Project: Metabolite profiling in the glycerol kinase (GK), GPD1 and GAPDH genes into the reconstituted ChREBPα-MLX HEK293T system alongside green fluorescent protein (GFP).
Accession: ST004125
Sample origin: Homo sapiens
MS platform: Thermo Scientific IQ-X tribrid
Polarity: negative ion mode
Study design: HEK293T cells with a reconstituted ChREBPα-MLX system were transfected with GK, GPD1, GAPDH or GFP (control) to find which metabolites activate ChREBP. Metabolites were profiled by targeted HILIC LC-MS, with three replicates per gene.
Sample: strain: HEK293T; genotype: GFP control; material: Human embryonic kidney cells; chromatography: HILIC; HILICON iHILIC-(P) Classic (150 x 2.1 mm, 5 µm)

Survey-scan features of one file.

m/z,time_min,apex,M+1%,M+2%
358.857,15.16,6.3e4,-,-
548.746,15.16,6.2e4,-,-
814.603,15.16,6.0e4,-,-
509.759,15.16,5.7e4,-,-
395.807,15.16,4.8e4,-,-
612.718,15.16,4.5e4,-,-
684.678,15.16,4.4e4,-,-
269.880,15.16,4.4e4,-,-
694.664,15.16,4.2e4,-,-
546.766,15.16,3.3e4,-,-
748.632,15.16,3.2e4,-,-
700.652,15.16,3.1e4,-,-
651.692,15.16,2.7e4,-,-
391.818,15.16,2.7e4,-,-
426.807,15.16,2.5e4,-,-
396.807,15.16,2.2e4,-,-
529.751,15.16,2.2e4,-,-
431.811,15.16,1.9e4,-,-
288.875,15.16,1.8e4,-,-
116.954,15.16,1.7e4,-,-
550.744,15.16,1.5e4,-,-
513.756,15.16,1.5e4,-,-
586.701,15.19,2.0e5,-,-
456.776,15.19,1.0e5,40,-
708.640,15.19,9.0e4,-,-
522.728,15.19,8.7e4,-,-
588.700,15.19,8.1e4,-,-
642.668,15.19,7.0e4,-,-
341.841,15.19,5.6e4,-,-
830.578,15.19,5.0e4,-,-
628.692,15.19,4.1e4,-,-
710.638,15.19,3.5e4,-,-
846.551,15.19,3.5e4,-,-
644.666,15.19,3.4e4,-,-
686.657,15.19,3.0e4,-,-
325.846,15.19,3.0e4,-,-
832.576,15.19,2.9e4,-,-
480.794,15.19,2.9e4,-,-
463.779,15.19,2.9e4,-,-
716.627,15.19,2.7e4,-,-
282.887,15.19,2.6e4,-,-
566.718,15.19,2.5e4,-,-
670.683,15.19,2.3e4,-,-
220.900,15.19,2.3e4,-,-
848.550,15.19,2.3e4,-,-
562.740,15.19,2.3e4,-,-
403.794,15.19,2.3e4,-,-
473.750,15.19,2.2e4,-,-
306.868,15.19,2.1e4,-,-
764.606,15.19,1.8e4,-,-
404.826,15.19,1.8e4,-,-
525.733,15.19,1.7e4,-,-
216.916,15.19,1.6e4,-,-
346.822,15.19,1.5e4,-,-
602.733,15.19,1.5e4,-,-
343.840,15.19,1.4e4,-,-
316.846,15.19,1.4e4,-,-
524.727,15.19,1.4e4,-,-
138.935,15.19,1.3e4,-,-
447.785,15.19,1.3e4,-,-
602.675,15.21,1.7e5,-,-
180.952,15.21,9.9e4,-,-
301.849,15.21,8.0e4,-,-
604.674,15.21,7.8e4,-,-
318.864,15.21,7.2e4,-,-
538.702,15.21,7.0e4,-,-
236.918,15.21,7.0e4,-,-
194.908,15.21,6.8e4,-,-
724.613,15.21,6.0e4,-,-
564.719,15.21,5.8e4,-,-
322.841,15.21,5.2e4,-,-
658.642,15.21,4.5e4,-,-
158.970,15.21,4.4e4,-,-
423.787,15.21,4.4e4,-,-
285.854,15.21,4.3e4,-,-
442.781,15.21,4.1e4,-,-
472.750,15.21,3.9e4,-,-
219.903,15.21,3.7e4,25,-
374.831,15.21,3.6e4,-,-
298.861,15.21,3.5e4,-,-
726.612,15.21,3.4e4,-,-
141.955,15.21,2.7e4,-,-
862.525,15.21,2.6e4,-,-
660.640,15.21,2.4e4,-,-
479.753,15.21,2.4e4,-,-
742.586,15.21,2.4e4,-,-
496.768,15.21,2.3e4,-,-
280.850,15.21,2.3e4,-,-
484.734,15.21,2.0e4,-,-
402.788,15.21,2.0e4,-,-
303.847,15.21,1.8e4,-,-
224.883,15.21,1.7e4,-,-
780.581,15.21,1.6e4,-,-
407.792,15.21,1.6e4,-,-
203.908,15.21,1.5e4,-,-
360.855,15.21,1.4e4,-,-
304.849,15.21,1.3e4,-,-
463.758,15.21,1.2e4,-,-
422.798,15.21,1.2e4,-,-
536.704,15.24,1.4e5,-,-
416.764,15.24,1.1e5,-,-
618.649,15.24,1.1e5,-,-
580.693,15.24,6.2e4,-,-
620.648,15.24,5.7e4,-,-
357.815,15.24,4.1e4,-,-
740.587,15.24,3.8e4,-,-
582.692,15.24,3.4e4,-,-
420.800,15.24,3.2e4,-,-
139.975,15.24,3.2e4,-,-
439.761,15.24,2.8e4,-,-
702.631,15.24,2.4e4,-,-
220.897,15.24,2.4e4,-,-
138.945,15.24,2.1e4,-,-
674.616,15.24,2.0e4,-,-
362.796,15.24,1.9e4,-,-
252.892,15.24,1.8e4,-,-
341.820,15.24,1.8e4,-,-
418.762,15.24,1.7e4,-,-
236.847,15.24,1.7e4,-,-
758.560,15.24,1.7e4,-,-
138.947,15.24,1.7e4,-,-
578.714,15.24,1.6e4,-,-
172.926,15.24,1.4e4,-,-
561.699,15.24,1.4e4,-,-
878.499,15.24,1.4e4,-,-
720.604,15.24,1.4e4,-,-
622.646,15.24,1.3e4,-,-
552.678,15.26,7.1e4,-,-
634.623,15.26,6.2e4,-,-
596.667,15.26,5.7e4,-,-
458.755,15.26,5.7e4,-,-
432.737,15.26,5.4e4,-,-
436.773,15.26,4.9e4,-,-
260.905,15.26,4.3e4,-,-
474.729,15.26,4.1e4,-,-
636.622,15.26,4.0e4,-,-
554.676,15.26,3.7e4,-,-
240.857,15.26,3.2e4,-,-
74.968,15.26,3.1e4,-,-
598.666,15.26,3.0e4,-,-
317.823,15.26,3.0e4,-,-
756.561,15.26,2.7e4,-,-
334.838,15.26,2.5e4,-,-
460.754,15.26,2.4e4,-,-
718.606,15.26,2.3e4,-,-
568.651,15.26,2.2e4,-,-
500.708,15.26,1.8e4,-,-
301.828,15.26,1.7e4,-,-
734.580,15.26,1.6e4,-,-
378.769,15.26,1.6e4,-,-
296.824,15.26,1.5e4,-,-
495.727,15.26,1.4e4,-,-
373.789,15.26,1.4e4,-,-
390.804,15.26,1.3e4,-,-
512.742,15.26,1.3e4,-,-
430.739,15.29,1.2e5,-,-
512.685,15.29,8.7e4,-,-
116.963,15.29,6.9e4,-,-
196.926,15.29,6.5e4,-,-
116.962,15.29,5.3e4,-,-
514.683,15.29,4.7e4,-,-
116.956,15.29,3.2e4,-,-
612.641,15.29,2.5e4,-,-
236.872,15.29,2.5e4,-,-
650.597,15.29,1.9e4,-,-
438.772,15.29,1.9e4,-,-
476.727,15.29,1.8e4,-,-
570.649,15.29,1.5e4,-,-
614.639,15.29,1.5e4,-,-
198.914,15.29,1.4e4,-,-
72.971,15.29,1.3e4,-,-
179.911,15.31,1.9e4,-,-
116.966,15.31,1.4e4,-,-
114.980,15.34,6.0e4,-,-
97.965,15.34,2.6e4,-,-
130.975,15.34,1.7e4,-,-
134.926,15.34,1.7e4,-,-
95.986,15.37,2.1e5,-,-
94.993,15.37,1.0e5,-,-
118.051,15.37,6.9e4,-,-
74.968,15.37,4.9e4,-,-
116.964,15.37,3.7e4,-,-
90.936,15.37,2.5e4,-,-
100.965,15.37,1.8e4,-,-
97.984,15.37,1.6e4,-,-
96.977,15.42,2.4e4,-,-
166.957,15.45,1.7e5,-,-
244.905,15.45,1.7e5,-,-
188.939,15.45,1.3e5,-,-
326.851,15.45,1.1e5,-,-
162.960,15.45,1.0e5,-,-
310.877,15.45,8.2e4,-,-
228.931,15.45,7.5e4,-,-
366.844,15.45,5.4e4,-,-
448.789,15.45,4.7e4,-,-
432.815,15.45,4.6e4,-,-
184.968,15.45,1.8e4,-,-
504.756,15.45,1.7e4,-,-
140.978,15.45,1.4e4,-,-
121.041,15.47,6.7e4,-,-
